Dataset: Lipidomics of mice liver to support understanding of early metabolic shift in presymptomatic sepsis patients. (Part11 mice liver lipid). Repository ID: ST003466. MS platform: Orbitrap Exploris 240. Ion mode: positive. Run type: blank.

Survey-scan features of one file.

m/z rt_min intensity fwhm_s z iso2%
241.215 0.54 9.0e5 3 2 -
221.170 0.54 3.9e5 3 2 -
521.335 0.54 3.5e5 3 - -
243.183 0.56 7.7e6 3 2 -
485.359 0.56 5.0e6 3 1 5
384.772 0.56 4.4e6 3 2 -
256.851 0.56 4.1e5 2 - -
202.180 0.57 1.9e7 3 1 -
302.196 0.57 5.7e5 3 1 -
768.537 0.57 5.3e5 3 1 -
316.212 0.58 2.2e7 3 1 2
300.216 0.58 1.0e6 3 - -
272.186 0.58 5.3e5 3 - -
239.149 0.58 5.0e5 3 1 -
283.175 0.58 4.0e5 3 - -
388.254 0.58 3.5e5 3 - -
300.278 0.59 5.7e5 3 2 -
599.390 0.60 6.4e6 3 1 8
300.199 0.60 3.0e6 3 2 -
526.361 0.60 8.0e5 4 2 -
347.204 0.60 7.7e5 3 - -
351.243 0.60 3.9e5 3 3 -
467.348 0.60 3.9e5 3 1 -
248.222 0.60 3.3e5 3 - -
513.353 0.61 1.2e6 3 1 -
325.222 0.61 9.9e5 3 - -
383.264 0.61 6.6e5 3 1 -
441.788 0.62 3.1e6 3 2 -
882.568 0.62 1.2e6 3 1 -
414.248 0.62 4.2e5 3 1 -
217.107 0.63 1.1e6 3 1 -
398.770 0.63 3.9e5 3 - -
430.244 0.64 4.2e6 3 1 4
583.377 0.64 8.9e5 7 2 -
309.227 0.64 7.1e5 3 1 -
219.174 0.65 8.1e5 3 1 -
367.269 0.66 1.1e6 3 1 -
292.263 0.66 9.2e5 3 1 -
384.296 0.66 8.4e5 3 1 -
442.338 0.68 8.4e5 3 1 -
